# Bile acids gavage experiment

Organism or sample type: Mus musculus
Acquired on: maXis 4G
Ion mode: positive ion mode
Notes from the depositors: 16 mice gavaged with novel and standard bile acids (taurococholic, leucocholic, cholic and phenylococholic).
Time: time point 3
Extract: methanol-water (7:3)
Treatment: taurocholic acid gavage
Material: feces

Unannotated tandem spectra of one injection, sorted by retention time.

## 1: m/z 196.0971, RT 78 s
192.9792 [8] 180.0831 [13]
175.0937 [7] 174.9749 [100]
171.0196 [7] 156.9632 [10]
140.9568 [8] 134.0440 [8]
110.0695 [7] 84.0872 [11]

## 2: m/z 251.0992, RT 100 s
245.9216 [7] 236.8723 [7]
235.9534 [14] 234.9528 [100]
216.9397 [7] 198.9299 [32]
170.0118 [7] 147.0029 [6]
134.0621 [8] 106.0684 [6]

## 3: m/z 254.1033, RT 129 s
236.9495 [12] 235.9567 [8]
234.9515 [100] 216.9406 [18]
200.9157 [11] 198.9280 [25]
192.1335 [8] 180.9222 [10]
136.0815 [8] 134.0622 [8]

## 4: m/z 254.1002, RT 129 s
236.9490 [17] 235.9538 [14]
234.9517 [100] 216.9388 [25]
202.9508 [8] 200.9323 [8]
198.9294 [41] 180.9223 [13]
118.0674 [5] 84.0904 [8]

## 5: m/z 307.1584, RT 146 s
266.1850 [46] 264.2052 [66]
249.1026 [26] 221.1645 [40]
220.1804 [31] 156.0779 [37]
146.0843 [25] 137.1102 [100]
110.0751 [55] 100.0799 [59]

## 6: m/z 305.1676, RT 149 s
266.1839 [18] 264.2076 [40]
263.9062 [13] 221.1663 [36]
220.1807 [12] 217.1303 [8]
205.1706 [12] 137.1111 [100]
91.0558 [6] 86.0993 [9]

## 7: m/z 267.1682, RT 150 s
213.0704 [7] 179.0711 [8]
176.0719 [6] 147.0256 [6]
138.0626 [11] 137.0625 [100]
122.0423 [21] 119.0548 [9]
110.9795 [6] 96.0728 [6]

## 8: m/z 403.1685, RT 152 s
293.0812 [12] 270.1417 [11]
188.0775 [10] 159.0719 [10]
134.0984 [100] 130.0847 [12]
126.0542 [11] 116.0752 [12]
110.0755 [14] 84.0833 [13]

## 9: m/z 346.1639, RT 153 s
346.1639 [100] 286.1363 [10]
285.1329 [54] 285.1011 [12]
246.1121 [17] 186.0924 [17]
183.0772 [7] 134.1006 [9]
132.0461 [7] 86.0412 [18]

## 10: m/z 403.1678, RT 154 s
354.8877 [10] 260.0872 [10]
242.0781 [10] 197.1295 [29]
159.0957 [13] 141.1026 [10]
140.0754 [15] 136.0730 [10]
134.0986 [100] 130.0542 [11]

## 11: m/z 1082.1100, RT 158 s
922.0069 [4] 911.4015 [4]
877.0226 [3] 587.0370 [4]
348.1339 [4] 162.1097 [22]
161.1098 [50] 145.0886 [14]
144.0839 [100] 138.0588 [6]

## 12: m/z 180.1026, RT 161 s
176.9818 [16] 174.9862 [8]
163.1182 [7] 134.9402 [7]
121.0842 [10] 121.0667 [13]
120.0841 [100] 104.0627 [9]
103.0585 [71] 93.0766 [12]

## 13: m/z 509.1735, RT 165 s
283.1006 [15] 256.0943 [23]
238.0854 [15] 215.0833 [22]
214.0861 [80] 210.0930 [32]
197.0834 [15] 196.0773 [21]
186.0926 [21] 170.0607 [100]

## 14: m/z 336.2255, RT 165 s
336.2278 [5] 207.1220 [13]
206.1173 [100] 149.0621 [13]
114.0957 [9] 110.0738 [5]
108.0573 [7] 107.0531 [72]
100.0810 [6] 84.0869 [6]

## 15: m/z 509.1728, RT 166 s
256.0902 [20] 214.0857 [94]
210.0911 [23] 196.0807 [18]
195.0878 [17] 186.0919 [17]
184.0761 [19] 183.0659 [18]
170.0617 [100] 144.0840 [24]

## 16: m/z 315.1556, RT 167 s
285.1312 [11] 178.0894 [7]
162.0581 [9] 136.0508 [13]
135.0998 [7] 134.0994 [100]
116.0730 [8] 110.0764 [9]
106.0696 [6] 84.0854 [11]

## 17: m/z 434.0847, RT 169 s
300.0390 [13] 283.0310 [3]
282.0280 [24] 264.0172 [4]
246.0084 [5] 230.0422 [100]
209.0633 [8] 208.0606 [85]
163.0616 [3] 162.0570 [40]

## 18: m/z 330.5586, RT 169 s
300.0379 [26] 282.0275 [47]
264.0155 [10] 256.0478 [14]
254.0328 [9] 246.0085 [11]
238.0382 [17] 208.0624 [32]
163.0604 [8] 162.0563 [100]

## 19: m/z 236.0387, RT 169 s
228.0555 [9] 220.0297 [12]
218.0102 [10] 202.0169 [12]
165.0756 [9] 164.0721 [31]
163.0594 [11] 162.0565 [100]
144.0454 [14] 134.0624 [8]

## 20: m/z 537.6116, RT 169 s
472.0739 [10] 471.0685 [41]
454.0635 [5] 453.0574 [21]
331.0609 [2] 282.0277 [5]
209.0636 [14] 208.0608 [100]
163.0604 [2] 162.0567 [13]

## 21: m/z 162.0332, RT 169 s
146.0630 [7] 145.0474 [10]
144.0460 [46] 134.0616 [43]
133.0571 [7] 117.0569 [8]
116.0526 [100] 107.0521 [9]
105.0599 [6] 89.0435 [30]

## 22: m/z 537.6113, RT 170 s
472.0700 [8] 471.0693 [30]
454.0627 [19] 453.0573 [69]
282.0263 [12] 209.0644 [9]
208.0607 [100] 190.0502 [31]
163.0595 [5] 162.0562 [48]

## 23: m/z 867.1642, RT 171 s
698.0632 [2] 660.1111 [2]
472.0737 [11] 471.0681 [40]
455.0636 [4] 454.0621 [23]
453.0579 [100] 208.0604 [7]

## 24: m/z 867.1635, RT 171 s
473.0775 [3] 472.0740 [10]
471.0682 [40] 455.0623 [4]
454.0616 [25] 453.0577 [100]
208.0605 [10]

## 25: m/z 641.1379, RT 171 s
472.0754 [5] 471.0701 [22]
455.0638 [3] 454.0607 [13]
453.0588 [52] 230.0420 [18]
209.0632 [10] 208.0607 [100]
190.0501 [17] 162.0572 [15]

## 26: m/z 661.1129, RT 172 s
471.0714 [38] 454.0620 [23]
453.0568 [100] 300.0395 [19]
283.0309 [10] 282.0283 [95]
264.0183 [12] 208.0605 [24]
190.0510 [14] 162.0572 [18]

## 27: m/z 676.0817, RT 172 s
470.0353 [25] 469.0339 [100]
425.0378 [35] 423.0305 [37]
399.0657 [34] 397.0465 [29]
396.0401 [27] 381.0472 [27]
208.0614 [66] 190.0517 [32]

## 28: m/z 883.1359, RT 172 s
470.0363 [23] 469.0317 [100]
468.0304 [6] 467.0377 [7]
453.0512 [3] 425.0364 [3]
424.0323 [4] 396.0375 [3]
262.1626 [3] 208.0602 [15]

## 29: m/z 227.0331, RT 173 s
220.0278 [8] 210.0427 [18]
208.0224 [8] 202.0210 [9]
192.0345 [9] 174.0260 [10]
163.0616 [8] 162.0570 [100]
144.0477 [18] 134.0616 [21]

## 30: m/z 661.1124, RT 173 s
472.0793 [11] 471.0677 [34]
454.0646 [23] 453.0616 [100]
300.0399 [19] 283.0328 [9]
282.0270 [77] 264.0159 [10]
208.0603 [30] 162.0548 [23]

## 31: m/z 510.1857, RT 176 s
437.1999 [46] 366.1330 [33]
219.0790 [44] 201.0673 [41]
195.0659 [100] 173.0753 [55]
155.1206 [33] 153.0571 [88]
129.1412 [70] 112.1156 [50]

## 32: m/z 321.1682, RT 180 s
301.1188 [15] 277.1268 [14]
224.1107 [20] 223.1072 [100]
178.0868 [24] 162.0570 [18]
147.1157 [39] 146.0652 [21]
136.0781 [66] 130.0878 [21]

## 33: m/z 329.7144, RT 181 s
245.1107 [11] 244.1074 [40]
185.1642 [12] 175.1203 [13]
173.1291 [10] 158.0939 [10]
132.0468 [100] 120.0833 [27]
105.0628 [12] 86.1017 [14]

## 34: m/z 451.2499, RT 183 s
389.2376 [20] 329.1412 [26]
311.1331 [46] 276.1569 [21]
258.1432 [19] 258.1078 [21]
240.0986 [23] 215.1373 [21]
185.1303 [38] 157.1351 [100]

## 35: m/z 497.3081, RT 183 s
497.3078 [100] 377.2572 [76]
362.2408 [23] 360.2304 [19]
348.2330 [20] 204.1069 [19]
155.1173 [24] 147.0460 [26]
129.1442 [21] 112.1182 [46]

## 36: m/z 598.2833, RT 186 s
443.2159 [9] 267.1711 [45]
250.1404 [7] 178.0620 [8]
177.0552 [89] 162.0609 [7]
157.0804 [8] 156.0781 [100]
145.0343 [7] 110.0751 [27]

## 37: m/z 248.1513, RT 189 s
226.0949 [18] 225.0912 [100]
210.0674 [14] 182.0744 [7]
179.0864 [9] 155.1204 [36]
131.0524 [8] 113.0745 [9]
112.1147 [9] 91.0591 [8]

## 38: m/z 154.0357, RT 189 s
147.0681 [17] 146.0616 [100]
145.0548 [11] 140.0478 [6]
130.0686 [19] 129.0492 [18]
128.0528 [83] 127.9901 [6]
118.0795 [6] 79.0499 [7]

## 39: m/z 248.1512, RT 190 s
226.0938 [16] 225.0912 [100]
210.0681 [14] 182.0723 [9]
155.1198 [45] 131.0524 [9]
120.0607 [8] 113.0750 [11]
112.1152 [18] 84.0868 [9]

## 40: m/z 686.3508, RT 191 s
497.2983 [6] 496.2978 [27]
495.2949 [100] 494.2845 [4]
493.2784 [15] 467.2685 [3]
466.2657 [6] 452.2493 [2]
213.1244 [2]

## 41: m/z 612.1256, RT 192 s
440.0835 [9] 439.0789 [36]
422.0716 [26] 421.0687 [99]
284.0442 [15] 267.0351 [13]
266.0333 [100] 248.0234 [14]
230.0128 [12] 146.0618 [7]

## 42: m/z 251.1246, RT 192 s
238.0368 [45] 220.0310 [28]
207.0916 [16] 193.1325 [21]
184.0068 [22] 146.0633 [100]
128.0522 [31] 118.0659 [15]
113.1192 [13] 107.0541 [53]

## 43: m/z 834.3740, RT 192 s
644.0142 [18] 641.3024 [11]
540.2313 [12] 496.2939 [11]
495.2960 [18] 428.1795 [12]
407.1128 [11] 313.1243 [15]
279.1294 [11] 214.0495 [100]

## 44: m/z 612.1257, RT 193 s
439.0782 [19] 422.0714 [15]
421.0692 [73] 284.0440 [12]
267.0356 [11] 266.0323 [100]
248.0259 [13] 230.0092 [9]
192.0661 [9] 146.0626 [10]

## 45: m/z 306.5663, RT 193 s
284.0432 [13] 266.0315 [34]
248.0217 [7] 240.0540 [27]
238.0413 [19] 230.0130 [8]
222.0470 [6] 192.0641 [6]
147.0654 [9] 146.0618 [100]

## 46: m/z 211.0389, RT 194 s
202.0163 [15] 186.0203 [9]
184.0095 [17] 164.0548 [13]
163.0579 [7] 162.0590 [12]
147.0640 [15] 146.0623 [100]
129.0516 [15] 128.0534 [35]

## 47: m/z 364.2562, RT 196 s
220.1328 [16] 216.2068 [8]
206.1196 [29] 199.1800 [9]
198.1983 [11] 129.1109 [8]
128.1097 [100] 127.1259 [24]
110.0741 [9] 107.0516 [27]

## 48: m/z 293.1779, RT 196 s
255.1016 [79] 223.0758 [59]
220.0639 [29] 219.0583 [28]
177.0549 [33] 163.0794 [23]
161.0628 [43] 131.1324 [63]
114.1062 [60] 107.0534 [100]

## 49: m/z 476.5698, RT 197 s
417.2238 [15] 352.0864 [13]
351.0866 [23] 251.1239 [56]
247.1448 [13] 219.1495 [60]
185.1295 [60] 175.1186 [13]
157.1357 [100] 120.0834 [40]

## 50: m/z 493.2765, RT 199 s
493.2769 [67] 266.0900 [18]
265.0861 [100] 253.0860 [14]
251.0695 [19] 229.2003 [39]
214.1895 [15] 155.1182 [52]
129.1417 [16] 112.1153 [15]

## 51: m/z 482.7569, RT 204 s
425.2159 [19] 310.2115 [20]
239.1382 [23] 215.1386 [56]
213.1257 [18] 206.1155 [16]
203.0649 [16] 187.1450 [100]
177.0585 [17] 175.1200 [16]

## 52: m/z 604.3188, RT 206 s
604.3196 [27] 550.2840 [23]
520.2819 [55] 313.1755 [25]
293.1473 [30] 275.1752 [31]
244.1276 [100] 229.1533 [28]
206.1176 [73] 187.1461 [36]

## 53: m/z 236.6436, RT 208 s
215.0253 [3] 206.1176 [9]
191.1129 [4] 178.0888 [4]
138.0662 [8] 137.0628 [100]
122.0393 [10] 108.0565 [4]
107.0532 [63] 103.0589 [4]

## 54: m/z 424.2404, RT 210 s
231.1696 [29] 213.1575 [6]
159.0928 [6] 128.0731 [8]
120.0831 [8] 119.0926 [5]
118.0897 [100] 116.0710 [6]
110.0741 [6] 100.0796 [67]

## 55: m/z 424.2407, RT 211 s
231.1709 [16] 213.1304 [10]
159.0881 [15] 136.0756 [10]
128.0735 [30] 118.0891 [100]
110.0760 [15] 100.0797 [77]
86.1029 [12] 82.0698 [18]

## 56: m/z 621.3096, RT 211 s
540.0065 [64] 477.9952 [44]
341.1676 [31] 313.1699 [30]
295.1623 [64] 293.1467 [29]
265.1545 [28] 263.1378 [100]
120.0842 [37] 116.0743 [50]

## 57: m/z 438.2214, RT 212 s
323.0945 [10] 294.2152 [16]
277.1910 [11] 245.1481 [17]
207.1207 [12] 206.1171 [100]
147.0462 [46] 132.0691 [59]
119.0524 [10] 86.0988 [13]

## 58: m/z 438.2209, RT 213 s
323.0912 [61] 291.0625 [32]
256.0597 [41] 245.1502 [21]
206.1192 [100] 204.1056 [28]
201.0552 [50] 147.0455 [65]
132.0694 [56] 110.0748 [26]

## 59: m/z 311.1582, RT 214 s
270.1464 [7] 235.1070 [8]
211.1454 [14] 190.0326 [7]
179.0087 [8] 169.0994 [8]
156.0859 [8] 136.0764 [12]
120.0834 [100] 107.0530 [10]

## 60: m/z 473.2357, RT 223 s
473.2384 [38] 414.1899 [15]
315.1227 [50] 298.1136 [22]
297.1110 [87] 255.1015 [100]
223.0741 [17] 131.1319 [21]
114.1062 [34] 107.0526 [19]
